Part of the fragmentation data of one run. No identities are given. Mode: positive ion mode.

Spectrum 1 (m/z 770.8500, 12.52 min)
strong (>30%): 90.976 158.964 226.951
medium (5-30%): 362.925 430.913 498.898

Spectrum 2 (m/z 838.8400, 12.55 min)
strong (>30%): 90.976 158.964 226.951
medium (5-30%): 294.938 362.926
weak (<5%): 430.912

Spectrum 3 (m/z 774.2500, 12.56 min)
strong (>30%): 73.047 91.057 285.009 299.061 355.069 359.029 371.101 445.119
medium (5-30%): 114.073 149.045 167.055 223.064 225.043 239.095 268.977 281.050 297.081 373.081 429.089
weak (<5%): 171.139 303.020 324.985 355.203 406.786 774.245

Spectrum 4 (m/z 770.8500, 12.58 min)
strong (>30%): 90.976 158.964 226.951
medium (5-30%): 362.925 430.913 498.900
weak (<5%): 566.882

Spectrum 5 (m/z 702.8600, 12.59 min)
strong (>30%): 90.976 158.964 226.951 430.913
medium (5-30%): 227.200 362.925 566.889
weak (<5%): 498.900

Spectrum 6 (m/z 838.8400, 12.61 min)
strong (>30%): 90.976 158.964 226.951
medium (5-30%): 362.925 430.915
weak (<5%): 294.939

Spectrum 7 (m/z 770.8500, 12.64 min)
strong (>30%): 90.976 158.964 226.951
medium (5-30%): 362.925 430.912 498.898
weak (<5%): 294.938

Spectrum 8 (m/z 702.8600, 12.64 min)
strong (>30%): 90.976 158.964 226.951
medium (5-30%): 362.923 430.914
weak (<5%): 227.200 498.903 566.890

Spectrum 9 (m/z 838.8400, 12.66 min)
strong (>30%): 90.976 158.964 226.951
medium (5-30%): 362.926 430.913
weak (<5%): 294.938

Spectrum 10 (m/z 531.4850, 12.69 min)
strong (>30%): 531.485
weak (<5%): 62.982 150.962 449.140

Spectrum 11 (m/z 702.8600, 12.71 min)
strong (>30%): 90.977 158.964 226.951
medium (5-30%): 362.926 430.913
weak (<5%): 89.060 294.938 498.899 566.891

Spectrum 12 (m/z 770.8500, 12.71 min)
strong (>30%): 90.977 158.964 226.951
medium (5-30%): 362.926 430.914 498.901
weak (<5%): 294.938 566.888

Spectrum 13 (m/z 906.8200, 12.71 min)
strong (>30%): 90.976 158.964 226.951
medium (5-30%): 362.926 430.913
weak (<5%): 294.936 498.900 634.876

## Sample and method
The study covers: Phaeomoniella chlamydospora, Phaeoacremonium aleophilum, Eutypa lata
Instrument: Q Exactive
Material: fungal culture extract
Data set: Fungal Siderophores
